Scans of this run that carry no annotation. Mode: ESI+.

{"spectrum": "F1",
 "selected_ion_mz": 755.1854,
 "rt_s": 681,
 "peaks": [[99.0849, 3], [117.0947, 6], [175.1375, 4], [389.2528, 3], [395.2544, 3], [409.2680, 4], [424.2732, 5], [438.2893, 5], [447.2949, 5], [453.2956, 5], [467.3104, 5], [477.3069, 3], [482.3177, 5], [496.3302, 6], [505.3360, 4], [511.3356, 5], [525.3530, 4], [621.4194, 4], [651.4337, 3], [679.4636, 4], [706.1508, 7], [706.4866, 9], [706.8217, 6], [709.4694, 4], [735.5042, 5], [735.8369, 6], [737.4969, 4], [755.1857, 100]]}

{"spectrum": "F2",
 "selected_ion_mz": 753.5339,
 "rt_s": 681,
 "peaks": [[99.0839, 25], [117.0954, 52], [157.1250, 29], [175.1360, 31], [389.2520, 26], [395.2546, 29], [409.2689, 28], [419.2636, 25], [424.2749, 28], [438.2896, 36], [447.2931, 34], [453.2942, 37], [467.3114, 31], [477.3029, 25], [482.3189, 35], [496.3311, 25], [505.3354, 29], [511.3409, 25], [621.4164, 27], [679.4595, 25], [706.1495, 58], [706.4845, 66], [706.8196, 41], [709.4720, 30], [750.1769, 68], [750.5130, 100], [750.8456, 60], [751.1805, 32]]}

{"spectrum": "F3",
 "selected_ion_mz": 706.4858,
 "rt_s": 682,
 "peaks": [[117.0951, 4], [175.1364, 3], [186.1277, 2], [233.1783, 2], [313.2013, 2], [351.2275, 2], [371.2423, 2], [380.2485, 4], [389.2530, 6], [409.2691, 6], [409.7719, 2], [438.2901, 7], [438.7923, 3], [447.2938, 7], [467.3105, 7], [467.8128, 3], [496.3320, 6], [496.8328, 3], [505.3348, 6], [525.3521, 5], [525.8540, 3], [554.3742, 3], [563.3770, 6], [583.3935, 2], [621.4187, 6], [679.4610, 7], [680.4635, 3], [706.4861, 100]]}

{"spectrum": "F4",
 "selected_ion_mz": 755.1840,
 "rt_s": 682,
 "peaks": [[117.0943, 5], [157.1266, 3], [361.2226, 3], [380.2494, 3], [389.2528, 3], [395.2546, 3], [409.2689, 4], [424.2743, 4], [438.2899, 5], [447.2950, 4], [453.2946, 6], [467.3103, 5], [477.3031, 3], [482.3156, 6], [496.3307, 4], [505.3347, 3], [511.3369, 4], [525.3534, 3], [540.3563, 4], [563.3758, 3], [621.4175, 4], [679.4613, 4], [706.1515, 6], [706.4886, 6], [706.8217, 5], [709.4721, 4], [737.5021, 5], [755.1854, 100]]}

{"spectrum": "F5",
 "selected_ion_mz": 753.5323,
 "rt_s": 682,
 "peaks": [[117.0954, 65], [175.1371, 61], [389.2536, 48], [395.2514, 41], [409.2681, 56], [419.2616, 46], [424.2741, 53], [438.2881, 47], [447.2933, 55], [453.2969, 63], [467.3110, 58], [482.3142, 63], [496.3310, 51], [505.3369, 57], [511.3365, 60], [563.3779, 43], [569.3793, 44], [593.3852, 39], [621.4182, 46], [651.4275, 42], [679.4603, 59], [706.1505, 84], [706.4846, 100], [706.8204, 63], [737.5035, 61], [750.1766, 61], [750.5114, 93], [750.8475, 68]]}

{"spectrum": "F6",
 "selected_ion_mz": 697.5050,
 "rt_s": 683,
 "peaks": [[87.0480, 27], [117.0943, 100], [157.1066, 28], [157.1252, 34], [175.1370, 78], [186.1278, 36], [233.1790, 44], [351.2281, 32], [371.2426, 26], [380.2475, 59], [389.2516, 56], [409.2676, 63], [409.7724, 33], [438.2903, 71], [438.7947, 37], [447.2941, 93], [467.3116, 81], [467.8143, 32], [496.3309, 65], [496.8340, 34], [505.3371, 70], [525.3522, 49], [525.8566, 30], [554.3739, 34], [563.3781, 68], [621.4202, 63], [679.4637, 56], [695.4767, 31]]}

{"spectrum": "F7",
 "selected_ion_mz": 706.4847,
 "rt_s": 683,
 "peaks": [[117.0945, 4], [175.1362, 3], [186.1274, 2], [313.1999, 2], [351.2263, 2], [380.2484, 4], [389.2518, 5], [409.2686, 6], [409.7697, 3], [438.2892, 7], [438.7910, 3], [447.2931, 7], [467.3095, 7], [467.8104, 3], [496.3310, 5], [496.8322, 3], [505.3346, 6], [525.3515, 5], [525.8536, 2], [554.3712, 3], [554.8736, 2], [563.3759, 5], [583.3932, 2], [621.4174, 6], [622.4200, 2], [679.4588, 6], [680.4622, 3], [706.4849, 100]]}

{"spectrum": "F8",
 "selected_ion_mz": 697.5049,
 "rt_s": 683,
 "peaks": [[99.0837, 30], [115.0791, 31], [117.0944, 93], [157.1255, 37], [175.1362, 76], [186.1276, 37], [233.1769, 52], [313.2016, 33], [331.2118, 36], [351.2288, 34], [380.2509, 51], [389.2534, 81], [409.2690, 82], [409.7718, 33], [438.2906, 88], [438.7903, 38], [447.2935, 100], [467.3107, 83], [467.8143, 35], [496.3320, 75], [505.3340, 85], [525.3511, 52], [554.3733, 37], [563.3738, 68], [621.4196, 60], [679.4623, 72], [695.4774, 30], [695.7324, 28]]}

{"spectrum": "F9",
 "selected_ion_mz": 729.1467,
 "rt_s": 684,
 "peaks": [[706.1511, 87], [706.4860, 100], [706.8198, 65], [707.1545, 32], [707.4832, 16], [707.8248, 6], [725.4935, 15], [725.8329, 20], [726.1623, 14], [726.4991, 6]]}

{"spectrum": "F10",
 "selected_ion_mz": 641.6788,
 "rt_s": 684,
 "peaks": [[175.1355, 4], [177.1185, 3], [349.1823, 3], [375.2382, 3], [389.2469, 4], [402.2639, 4], [409.2702, 3], [409.7742, 4], [431.2731, 4], [432.2752, 3], [438.2907, 6], [446.2819, 3], [447.2883, 5], [467.3100, 5], [489.3195, 5], [496.3290, 6], [505.3221, 5], [511.3341, 3], [525.3534, 5], [525.8491, 4], [533.3538, 3], [547.3649, 5], [554.3738, 6], [563.3714, 3], [581.3550, 3], [628.4083, 3], [639.3934, 4], [641.6797, 100]]}

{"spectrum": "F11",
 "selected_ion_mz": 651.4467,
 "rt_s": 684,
 "peaks": [[99.0848, 66], [117.0953, 83], [175.1361, 70], [186.1294, 46], [351.2202, 46], [380.2473, 61], [389.2456, 64], [409.2670, 84], [431.2746, 45], [438.2893, 77], [447.2931, 56], [460.3040, 53], [467.3101, 49], [468.3006, 42], [496.3314, 92], [505.3342, 46], [525.3525, 77], [547.3613, 60], [554.3649, 64], [563.3649, 50], [583.3935, 67], [614.3958, 51], [621.4169, 78], [625.3782, 52], [643.4067, 49], [648.4365, 100], [649.4202, 72], [651.4491, 56]]}

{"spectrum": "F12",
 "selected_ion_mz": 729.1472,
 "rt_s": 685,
 "peaks": [[706.1495, 87], [706.4849, 100], [706.8190, 65], [707.1535, 32], [707.4892, 14], [707.8245, 4], [725.4957, 22], [725.8314, 23], [726.1638, 19], [726.4985, 9], [726.8276, 4], [727.4781, 4]]}

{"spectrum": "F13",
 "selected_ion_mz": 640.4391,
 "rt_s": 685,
 "peaks": [[117.0946, 66], [157.1266, 66], [175.1347, 46], [349.1835, 63], [360.2095, 46], [380.2448, 54], [402.2575, 52], [409.2703, 90], [431.2793, 77], [438.2886, 66], [447.2903, 67], [453.2931, 47], [467.3145, 97], [476.2995, 65], [482.3101, 67], [496.3303, 81], [505.3225, 54], [518.3424, 56], [525.3550, 75], [526.3465, 77], [554.3770, 61], [562.3740, 48], [563.3611, 100], [583.3996, 66], [621.4091, 66], [637.9235, 51]]}

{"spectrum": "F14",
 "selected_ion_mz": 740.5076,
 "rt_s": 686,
 "peaks": [[117.0950, 7], [175.1364, 4], [373.2417, 4], [380.2456, 4], [389.2509, 4], [402.2632, 4], [409.2663, 5], [431.2820, 5], [433.2782, 4], [438.2889, 7], [447.2925, 5], [460.3019, 6], [467.3097, 5], [489.3231, 4], [496.3307, 4], [505.3328, 4], [518.3421, 5], [525.3491, 4], [547.3661, 4], [665.4452, 4], [679.4561, 5], [720.8245, 13], [721.1617, 16], [721.4948, 9], [721.8315, 5], [723.4847, 5], [737.5002, 6], [740.5080, 100]]}

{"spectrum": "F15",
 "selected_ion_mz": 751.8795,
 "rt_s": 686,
 "peaks": [[117.0948, 82], [175.1360, 72], [233.1766, 47], [389.2534, 50], [395.2524, 65], [409.2682, 71], [419.2625, 66], [424.2731, 100], [438.2903, 81], [447.2917, 81], [453.2947, 96], [467.3085, 73], [467.8112, 47], [482.3145, 92], [482.8175, 48], [496.3301, 75], [505.3359, 48], [511.3361, 87], [511.8374, 54], [535.3445, 47], [540.3596, 63], [563.3767, 64], [569.3785, 54], [621.4183, 56], [679.4595, 62], [706.4839, 69], [709.4716, 62], [737.4985, 70]]}

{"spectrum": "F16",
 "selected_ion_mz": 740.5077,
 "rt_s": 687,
 "peaks": [[117.0951, 5], [175.1366, 4], [233.1769, 3], [373.2403, 3], [380.2497, 3], [389.2510, 4], [402.2607, 5], [409.2693, 5], [431.2818, 5], [433.2792, 4], [438.2902, 7], [447.2936, 6], [460.3012, 5], [467.3103, 6], [489.3244, 6], [496.3316, 4], [505.3374, 4], [518.3453, 4], [547.3628, 4], [607.4016, 3], [621.4146, 4], [679.4599, 4], [720.8268, 7], [721.1588, 9], [721.4944, 6], [723.4852, 5], [737.5032, 5], [740.5086, 100]]}

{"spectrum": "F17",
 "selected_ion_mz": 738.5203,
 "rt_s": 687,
 "peaks": [[117.0948, 41], [157.1262, 26], [175.1362, 28], [380.2502, 22], [402.2619, 23], [409.2659, 24], [431.2808, 28], [433.2814, 24], [438.2917, 32], [447.2938, 39], [460.3037, 31], [467.3103, 28], [489.3216, 29], [496.3333, 27], [505.3363, 27], [518.3466, 28], [547.3648, 22], [554.3730, 22], [563.3745, 27], [607.4020, 23], [621.4208, 22], [679.4587, 35], [721.1609, 23], [723.4865, 30], [735.5006, 80], [735.8373, 100], [736.1708, 67], [736.5016, 44]]}

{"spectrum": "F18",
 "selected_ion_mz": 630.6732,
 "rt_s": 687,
 "peaks": [[117.0958, 3], [133.0898, 3], [157.1060, 3], [158.9680, 5], [175.1379, 3], [226.9546, 11], [389.2525, 4], [409.2730, 5], [424.2767, 3], [425.2604, 4], [431.2813, 3], [438.2894, 6], [447.2929, 3], [467.3109, 4], [467.8093, 3], [483.3080, 3], [489.3214, 3], [518.3420, 3], [525.3506, 3], [525.8549, 3], [541.3500, 4], [554.3824, 3], [563.3828, 3], [570.3724, 4], [595.3677, 3], [599.3911, 3], [628.7545, 3], [630.6728, 100]]}

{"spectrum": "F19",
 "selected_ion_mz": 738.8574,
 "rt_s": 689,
 "peaks": [[117.0954, 84], [157.1259, 48], [175.1372, 70], [375.2381, 49], [380.2476, 53], [389.2532, 53], [409.2692, 63], [431.2831, 79], [433.2781, 61], [438.2892, 80], [447.2950, 58], [460.3035, 66], [467.3129, 62], [489.3250, 62], [491.3201, 47], [496.3297, 57], [505.3362, 68], [518.3476, 53], [547.3665, 49], [621.4201, 60], [665.4445, 47], [679.4587, 66], [723.4868, 62], [735.5042, 68], [735.8392, 100], [736.1714, 72], [736.5037, 59], [736.7448, 51]]}

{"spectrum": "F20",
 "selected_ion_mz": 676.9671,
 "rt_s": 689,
 "peaks": [[99.0842, 37], [115.0786, 35], [117.0944, 69], [133.0892, 37], [175.1369, 52], [388.2422, 32], [409.2746, 44], [431.2826, 36], [438.2885, 38], [439.2856, 37], [446.2846, 39], [447.2924, 33], [454.2921, 31], [468.3027, 34], [475.3058, 41], [504.3268, 37], [511.3361, 44], [525.3587, 39], [526.3403, 41], [584.3900, 49], [621.4119, 53], [656.4388, 33], [674.4449, 82], [674.6964, 100], [674.9556, 60], [675.2045, 72], [675.4512, 60], [676.9677, 75]]}

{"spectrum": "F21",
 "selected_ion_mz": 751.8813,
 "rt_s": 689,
 "peaks": [[99.0843, 54], [117.0952, 95], [157.1256, 67], [175.1369, 77], [233.1779, 56], [395.2541, 89], [409.2700, 87], [419.2646, 55], [424.2761, 93], [431.2822, 53], [438.2915, 91], [447.2957, 85], [453.2949, 94], [467.3119, 100], [477.3046, 66], [482.3157, 99], [496.3344, 71], [505.3326, 60], [511.3385, 91], [540.3587, 78], [621.4192, 63], [651.4299, 60], [679.4603, 74], [706.1554, 56], [709.4714, 54], [725.8346, 95], [726.1693, 65], [737.5034, 71]]}

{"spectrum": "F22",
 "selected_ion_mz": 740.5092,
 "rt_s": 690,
 "peaks": [[117.0946, 5], [175.1363, 3], [373.2401, 3], [380.2488, 3], [389.2519, 4], [402.2630, 4], [409.2692, 5], [431.2801, 4], [433.2791, 4], [438.2901, 5], [447.2930, 4], [460.3012, 5], [460.8069, 3], [467.3114, 5], [467.8129, 3], [489.3236, 5], [496.3311, 4], [505.3366, 3], [518.3447, 4], [525.3528, 3], [547.3651, 4], [563.3791, 3], [621.4175, 3], [665.4428, 3], [679.4595, 4], [723.4861, 4], [737.5021, 4], [740.5090, 100]]}

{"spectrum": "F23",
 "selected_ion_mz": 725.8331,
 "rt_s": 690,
 "peaks": [[117.0950, 5], [175.1360, 4], [351.2285, 4], [380.2505, 5], [389.2523, 7], [409.2688, 7], [409.7710, 5], [438.2908, 8], [438.7964, 4], [447.2943, 9], [467.3112, 11], [467.8123, 5], [496.3305, 8], [496.8338, 4], [505.3363, 8], [525.3525, 7], [554.3737, 6], [554.8768, 5], [563.3772, 7], [583.3957, 4], [621.4183, 6], [679.4612, 7], [680.4624, 4], [706.1519, 28], [706.4860, 31], [706.8231, 17], [707.1549, 7], [725.8332, 100]]}

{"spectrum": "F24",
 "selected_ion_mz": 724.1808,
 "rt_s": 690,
 "peaks": [[117.0952, 11], [175.1368, 8], [233.1782, 7], [380.2473, 9], [389.2537, 11], [409.2698, 13], [409.7704, 6], [438.2896, 14], [438.7903, 9], [447.2951, 12], [467.3089, 17], [496.3321, 13], [505.3347, 13], [525.3537, 10], [554.3743, 7], [563.3748, 10], [621.4172, 12], [679.4593, 12], [706.1520, 32], [706.4859, 32], [706.8227, 14], [720.8271, 67], [721.1617, 100], [721.4958, 66], [721.8299, 31], [722.1639, 12], [722.2330, 7], [722.4942, 7]]}

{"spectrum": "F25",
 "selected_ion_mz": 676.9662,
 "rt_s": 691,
 "peaks": [[117.0946, 41], [157.1252, 47], [175.1382, 66], [409.2634, 44], [417.2645, 40], [431.2805, 44], [447.2910, 54], [453.2965, 52], [460.3028, 45], [467.3064, 51], [468.2960, 40], [489.3264, 49], [496.3281, 42], [497.3254, 53], [505.3310, 54], [519.3346, 41], [521.3381, 40], [525.3549, 58], [554.3788, 47], [563.3698, 59], [583.3961, 41], [584.3848, 39], [621.4159, 42], [674.4500, 42], [674.7026, 100], [674.9492, 64], [675.4561, 69], [676.9669, 68]]}

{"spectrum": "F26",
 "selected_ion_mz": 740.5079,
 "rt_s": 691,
 "peaks": [[117.0948, 5], [175.1358, 3], [373.2407, 3], [375.2375, 3], [380.2493, 3], [402.2622, 4], [409.2701, 4], [431.2823, 4], [433.2784, 4], [438.2912, 5], [447.2943, 4], [460.3025, 5], [467.3114, 6], [489.3238, 6], [491.3209, 3], [496.3311, 4], [505.3358, 3], [518.3441, 4], [525.3530, 3], [547.3660, 3], [563.3754, 3], [607.4053, 3], [621.4185, 4], [665.4451, 3], [679.4616, 4], [723.4870, 3], [737.4995, 5], [740.5094, 100]]}

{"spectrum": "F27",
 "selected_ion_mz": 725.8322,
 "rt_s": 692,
 "peaks": [[117.0946, 5], [157.1252, 3], [175.1365, 5], [186.1280, 5], [313.2005, 3], [380.2481, 6], [389.2530, 7], [409.2693, 8], [409.7717, 3], [438.2903, 8], [438.7921, 5], [447.2951, 8], [467.3101, 9], [467.8127, 4], [496.3301, 7], [496.8351, 5], [505.3361, 7], [525.3525, 7], [525.8553, 3], [554.3740, 4], [563.3771, 6], [583.3941, 3], [621.4166, 6], [679.4619, 7], [706.1517, 13], [706.4856, 12], [706.8220, 8], [725.8342, 100]]}

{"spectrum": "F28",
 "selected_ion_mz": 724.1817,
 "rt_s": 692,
 "peaks": [[117.0952, 19], [175.1364, 17], [186.1275, 13], [351.2276, 12], [380.2487, 17], [389.2525, 24], [409.2704, 26], [438.2910, 30], [438.7914, 15], [447.2940, 29], [467.3112, 32], [467.8124, 16], [496.3324, 26], [496.8329, 16], [505.3364, 27], [525.3525, 20], [554.3739, 14], [563.3764, 23], [621.4180, 24], [679.4612, 30], [706.1537, 34], [706.4851, 33], [706.8208, 16], [720.8278, 67], [721.1611, 100], [721.4971, 61], [721.8310, 36], [722.1649, 14]]}

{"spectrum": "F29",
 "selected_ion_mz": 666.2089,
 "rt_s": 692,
 "peaks": [[117.0946, 25], [133.0892, 16], [175.1356, 17], [177.1179, 17], [226.9556, 24], [389.2534, 21], [409.2713, 19], [438.2847, 15], [446.2900, 18], [447.2890, 15], [467.3096, 19], [475.3100, 16], [496.3339, 15], [496.8327, 14], [504.3273, 21], [505.3337, 14], [525.3494, 16], [533.3482, 27], [562.3739, 15], [583.3870, 16], [591.3857, 17], [612.4183, 16], [620.4130, 15], [621.4163, 16], [663.4424, 35], [663.6923, 36], [663.9398, 29], [666.2047, 100]]}

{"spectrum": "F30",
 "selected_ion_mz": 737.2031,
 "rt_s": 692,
 "peaks": [[117.0949, 92], [175.1357, 71], [373.2401, 60], [375.2369, 52], [380.2482, 77], [389.2518, 60], [402.2616, 76], [409.2685, 92], [431.2815, 90], [433.2780, 73], [438.2896, 91], [447.2948, 79], [460.3026, 99], [467.3103, 100], [489.3223, 80], [489.8277, 60], [491.3192, 67], [496.3319, 96], [505.3360, 76], [518.3437, 92], [525.3525, 67], [547.3625, 66], [549.3615, 54], [563.3766, 53], [621.4203, 74], [665.4445, 63], [679.4597, 78], [723.4882, 62]]}

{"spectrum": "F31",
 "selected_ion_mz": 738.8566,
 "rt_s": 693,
 "peaks": [[117.0950, 97], [175.1364, 70], [375.2358, 54], [380.2488, 61], [389.2531, 59], [402.2619, 68], [409.2682, 69], [431.2798, 90], [433.2799, 71], [438.2896, 90], [447.2944, 82], [460.3027, 100], [467.3116, 86], [489.3219, 86], [491.3193, 69], [496.3305, 79], [505.3372, 77], [518.3444, 70], [525.3524, 57], [547.3661, 53], [549.3624, 60], [563.3764, 67], [607.4018, 56], [621.4203, 67], [665.4457, 71], [679.4588, 78], [723.4874, 70], [736.7437, 62]]}

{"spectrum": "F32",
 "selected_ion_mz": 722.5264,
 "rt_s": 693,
 "peaks": [[117.0956, 48], [175.1363, 45], [186.1286, 34], [233.1790, 29], [313.2022, 27], [351.2273, 32], [371.2422, 27], [380.2491, 56], [389.2525, 55], [409.2698, 73], [409.7714, 27], [438.2902, 88], [438.7931, 37], [447.2946, 74], [467.3112, 89], [467.8112, 43], [496.3306, 77], [496.8318, 45], [505.3358, 61], [525.3522, 57], [525.8531, 31], [554.3723, 41], [554.8759, 25], [563.3788, 53], [583.3921, 27], [621.4191, 52], [679.4610, 73], [720.8268, 100]]}

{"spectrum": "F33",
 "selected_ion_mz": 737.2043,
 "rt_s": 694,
 "peaks": [[117.0948, 91], [175.1364, 64], [373.2399, 43], [375.2370, 48], [380.2466, 56], [389.2521, 58], [402.2632, 69], [409.2702, 76], [431.2814, 74], [433.2785, 65], [438.2907, 94], [447.2933, 81], [460.3029, 100], [467.3105, 88], [467.8127, 50], [489.3226, 98], [491.3200, 49], [496.3322, 80], [505.3350, 55], [518.3424, 63], [525.3534, 53], [547.3633, 63], [549.3630, 47], [607.4052, 55], [621.4182, 56], [665.4458, 49], [679.4633, 61], [723.4846, 73]]}

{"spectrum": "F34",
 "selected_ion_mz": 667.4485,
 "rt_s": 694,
 "peaks": [[117.0953, 6], [226.9549, 6], [380.2499, 5], [388.2439, 5], [409.2685, 7], [417.2656, 6], [424.2723, 5], [431.2855, 4], [438.2911, 6], [439.2796, 4], [446.2851, 7], [447.2961, 5], [467.3103, 6], [467.8102, 5], [475.3069, 6], [496.3311, 5], [497.3255, 6], [511.3376, 5], [525.3570, 6], [533.3483, 6], [548.3619, 5], [554.3723, 6], [562.3697, 5], [563.3641, 4], [584.3827, 5], [663.9455, 5], [664.4482, 5], [667.4485, 100]]}

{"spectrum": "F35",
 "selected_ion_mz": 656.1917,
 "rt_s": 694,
 "peaks": [[99.0864, 4], [175.1373, 4], [389.2502, 4], [410.2593, 5], [417.2692, 3], [424.2736, 6], [431.2722, 3], [432.2779, 3], [439.2776, 3], [446.2902, 4], [468.3055, 4], [482.3130, 5], [490.3199, 3], [497.3231, 3], [511.3382, 7], [511.8375, 3], [525.3533, 4], [548.3534, 4], [554.3671, 3], [555.3663, 4], [569.3856, 4], [584.3823, 4], [652.4359, 3], [652.6821, 5], [652.9341, 7], [653.1884, 8], [653.4398, 5], [656.1901, 100]]}

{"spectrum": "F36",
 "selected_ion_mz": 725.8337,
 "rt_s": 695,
 "peaks": [[117.0951, 4], [175.1370, 3], [186.1277, 3], [313.2010, 3], [351.2273, 3], [380.2483, 5], [389.2529, 5], [409.2685, 7], [409.7722, 3], [438.2892, 8], [438.7906, 4], [447.2941, 7], [467.3113, 9], [467.8134, 5], [496.3324, 7], [496.8345, 4], [505.3359, 6], [525.3528, 6], [525.8542, 3], [554.3740, 5], [554.8765, 3], [563.3775, 5], [583.3938, 3], [621.4183, 5], [679.4612, 7], [680.4650, 3], [706.4865, 3], [725.8339, 100]]}

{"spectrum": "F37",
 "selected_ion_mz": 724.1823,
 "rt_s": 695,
 "peaks": [[117.0951, 61], [175.1366, 68], [186.1281, 42], [233.1777, 34], [351.2285, 34], [371.2436, 33], [380.2491, 54], [389.2528, 70], [409.2696, 90], [409.7704, 35], [438.2899, 95], [438.7928, 40], [447.2945, 98], [467.3107, 100], [467.8132, 49], [496.3318, 79], [496.8326, 41], [505.3361, 76], [525.3534, 64], [525.8554, 34], [554.3710, 50], [563.3773, 74], [583.3945, 35], [621.4192, 85], [679.4603, 99], [720.8295, 43], [721.1617, 69], [721.4949, 41]]}

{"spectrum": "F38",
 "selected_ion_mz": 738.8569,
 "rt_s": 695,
 "peaks": [[117.0956, 99], [175.1364, 84], [375.2372, 49], [380.2465, 63], [389.2537, 60], [402.2620, 63], [409.2667, 83], [431.2826, 95], [433.2784, 78], [438.2912, 83], [447.2947, 98], [460.3039, 100], [467.3113, 94], [489.3242, 98], [491.3221, 84], [496.3322, 86], [505.3364, 69], [518.3445, 89], [525.3535, 60], [547.3644, 67], [549.3617, 58], [563.3771, 65], [607.4023, 61], [621.4178, 77], [665.4471, 68], [679.4609, 72], [723.4901, 83], [736.9916, 57]]}

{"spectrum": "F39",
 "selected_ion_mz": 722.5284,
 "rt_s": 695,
 "peaks": [[117.0951, 50], [175.1360, 41], [186.1277, 34], [233.1784, 27], [313.2015, 30], [351.2276, 35], [380.2484, 55], [389.2524, 62], [409.2694, 82], [409.7708, 32], [438.2900, 99], [438.7920, 48], [447.2946, 78], [467.3110, 100], [467.8125, 40], [496.3323, 84], [496.8336, 45], [505.3360, 66], [525.3522, 68], [525.8545, 39], [554.3728, 50], [554.8746, 28], [563.3765, 53], [583.3945, 34], [621.4193, 72], [679.4612, 82], [680.4642, 30], [720.8263, 40]]}

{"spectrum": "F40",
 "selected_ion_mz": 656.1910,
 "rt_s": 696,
 "peaks": [[157.1264, 3], [366.2310, 3], [381.2429, 3], [389.2457, 3], [402.2579, 3], [424.2723, 4], [438.2835, 3], [453.2993, 4], [468.3024, 3], [475.3109, 3], [482.3198, 3], [482.8201, 3], [497.3225, 4], [504.3281, 4], [526.3452, 4], [533.3468, 3], [540.3555, 4], [554.3713, 5], [555.3646, 4], [569.3779, 3], [584.3849, 3], [593.3928, 4], [641.4307, 3], [651.4305, 3], [652.6876, 4], [652.9426, 3], [653.4313, 3], [656.1915, 100]]}

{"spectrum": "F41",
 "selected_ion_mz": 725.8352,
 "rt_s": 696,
 "peaks": [[117.0950, 4], [157.1078, 2], [175.1376, 3], [186.1283, 2], [313.2014, 2], [351.2280, 3], [380.2489, 4], [389.2540, 5], [409.2697, 7], [409.7711, 3], [438.2909, 7], [438.7921, 4], [447.2946, 6], [467.3111, 7], [467.8137, 4], [496.3325, 7], [496.8348, 4], [505.3365, 5], [525.3535, 6], [525.8539, 3], [554.3742, 4], [554.8748, 2], [563.3779, 4], [583.3946, 2], [621.4197, 5], [679.4619, 6], [680.4636, 2], [725.8345, 100]]}

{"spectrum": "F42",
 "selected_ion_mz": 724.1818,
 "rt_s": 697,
 "peaks": [[117.0949, 66], [157.1271, 31], [175.1366, 55], [186.1284, 40], [233.1771, 41], [351.2287, 31], [380.2494, 51], [380.7504, 28], [389.2533, 76], [409.2693, 87], [409.7723, 37], [438.2907, 100], [438.7932, 43], [447.2941, 90], [467.3116, 93], [467.8129, 49], [496.3331, 94], [496.8335, 50], [505.3360, 84], [525.3539, 65], [525.8535, 37], [554.3739, 53], [563.3774, 73], [583.3946, 38], [621.4199, 75], [679.4608, 95], [680.4623, 32], [721.1622, 31]]}

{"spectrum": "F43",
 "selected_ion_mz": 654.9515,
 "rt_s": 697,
 "peaks": [[117.0952, 81], [366.2293, 39], [373.2423, 41], [380.2487, 37], [419.2703, 36], [446.2892, 54], [447.2901, 49], [453.2943, 59], [467.3142, 59], [482.3150, 41], [482.8185, 56], [490.3214, 42], [496.3347, 37], [505.3261, 45], [511.3382, 48], [525.3582, 44], [533.3535, 46], [540.3613, 69], [554.3705, 37], [554.8714, 39], [555.3660, 38], [591.3935, 39], [598.3963, 37], [651.4348, 45], [652.4328, 91], [652.6939, 100], [652.9388, 49], [653.4276, 42]]}

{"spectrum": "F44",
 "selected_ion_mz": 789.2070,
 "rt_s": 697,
 "peaks": [[99.0847, 3], [117.0945, 5], [157.1270, 3], [175.1376, 4], [388.2492, 4], [409.2680, 3], [417.2689, 4], [438.2912, 5], [446.2871, 4], [447.2954, 5], [467.3121, 4], [475.3073, 5], [504.3299, 5], [505.3360, 4], [525.3539, 4], [533.3514, 4], [533.8531, 3], [562.3716, 3], [563.3808, 3], [621.4202, 3], [679.4598, 3], [725.8401, 3], [737.4995, 3], [740.1711, 3], [740.5087, 6], [740.8417, 4], [753.5023, 3], [789.2084, 100]]}

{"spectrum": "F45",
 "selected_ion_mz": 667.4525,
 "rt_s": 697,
 "peaks": [[117.0944, 6], [226.9548, 10], [380.2485, 5], [402.2582, 5], [409.2702, 6], [417.2668, 6], [431.2823, 5], [438.2928, 8], [447.2937, 10], [467.3130, 8], [467.8145, 7], [489.3258, 7], [496.3298, 7], [505.3319, 6], [511.3364, 6], [518.3427, 5], [525.3547, 8], [547.3633, 5], [554.3717, 10], [554.8747, 5], [563.3760, 6], [583.3967, 6], [612.4185, 5], [621.4145, 6], [665.4411, 5], [667.4493, 100]]}

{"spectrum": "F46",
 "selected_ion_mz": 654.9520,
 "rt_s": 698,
 "peaks": [[117.0955, 54], [389.2480, 42], [402.2609, 45], [417.2736, 40], [419.2642, 46], [424.2767, 74], [431.2818, 41], [432.2740, 47], [438.7928, 42], [446.2923, 38], [447.2925, 47], [460.3038, 68], [467.3123, 38], [475.3051, 38], [482.3166, 62], [483.3056, 40], [489.3220, 70], [496.3258, 42], [505.3269, 42], [511.3322, 46], [518.3416, 51], [525.3528, 100], [563.3723, 41], [598.4007, 49], [621.4145, 40], [651.4401, 38], [652.4330, 68], [652.6899, 43]]}

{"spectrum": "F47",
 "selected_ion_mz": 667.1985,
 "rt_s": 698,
 "peaks": [[87.0489, 4], [117.0955, 4], [226.9542, 5], [380.2494, 5], [389.2476, 4], [402.2617, 4], [409.2704, 4], [431.2801, 3], [438.2895, 3], [447.2966, 4], [467.3120, 7], [489.3224, 4], [496.3370, 9], [496.8363, 5], [497.3304, 4], [505.3228, 4], [518.3515, 3], [525.3499, 5], [525.8593, 3], [533.3501, 4], [547.3628, 3], [554.3729, 5], [554.8634, 3], [563.3803, 4], [583.8972, 3], [612.4141, 5], [621.4152, 5], [667.1970, 100]]}

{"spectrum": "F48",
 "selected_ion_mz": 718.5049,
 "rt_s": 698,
 "peaks": [[115.0790, 34], [117.0948, 80], [157.1252, 34], [175.1373, 69], [186.1282, 34], [233.1784, 36], [313.2012, 32], [331.2128, 30], [351.2270, 31], [371.2436, 32], [380.2493, 54], [389.2530, 71], [409.2691, 78], [438.2897, 88], [438.7914, 27], [447.2945, 100], [467.3112, 90], [467.8138, 31], [496.3320, 81], [496.8359, 30], [505.3356, 85], [525.3525, 63], [554.3751, 40], [563.3777, 66], [583.3947, 28], [621.4198, 71], [679.4599, 88], [714.9777, 41]]}

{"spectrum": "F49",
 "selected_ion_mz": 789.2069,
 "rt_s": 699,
 "peaks": [[117.0953, 5], [157.1268, 3], [175.1363, 3], [380.2501, 2], [409.2671, 2], [417.2673, 3], [438.2882, 3], [446.2867, 4], [447.2927, 3], [453.2955, 2], [463.2893, 2], [467.3089, 4], [475.3065, 4], [496.3357, 3], [504.3284, 3], [505.3341, 3], [525.3553, 3], [533.3501, 3], [554.3746, 3], [562.3701, 3], [679.4586, 3], [725.8329, 3], [737.5034, 4], [740.1703, 3], [740.5057, 3], [740.8422, 2], [753.4941, 3], [789.2076, 100]]}

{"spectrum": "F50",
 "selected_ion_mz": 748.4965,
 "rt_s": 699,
 "peaks": [[725.4996, 82], [725.8339, 100], [726.1682, 65], [726.5005, 37], [726.8359, 17], [744.8429, 8], [745.1789, 12], [745.5117, 8], [745.8413, 5]]}

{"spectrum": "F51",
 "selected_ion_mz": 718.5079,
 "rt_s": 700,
 "peaks": [[99.0846, 33], [115.0790, 27], [117.0953, 88], [157.1076, 28], [157.1266, 31], [175.1365, 58], [186.1273, 32], [233.1792, 40], [313.2012, 34], [351.2288, 29], [380.2496, 50], [389.2525, 71], [409.2695, 88], [438.2908, 93], [438.7928, 40], [447.2954, 100], [467.3117, 82], [467.8148, 29], [496.3326, 86], [496.8357, 38], [505.3366, 93], [525.3547, 70], [554.3745, 39], [563.3781, 70], [583.3958, 29], [621.4207, 87], [679.4629, 80], [714.9795, 37]]}

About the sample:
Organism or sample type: Mus musculus
Acquired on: impact
Sample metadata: infection phase: post; material: feces; health: Chagas disease (infected); time: day 10 post-infection; method: LC-MS C18 positive ESI, maXis Impact; treatment: Trypanosoma cruzi infection (CL+Luc); latitude and longitude as deposited: 32.84 N, 117.26 W; extract: 50% methanol
Repository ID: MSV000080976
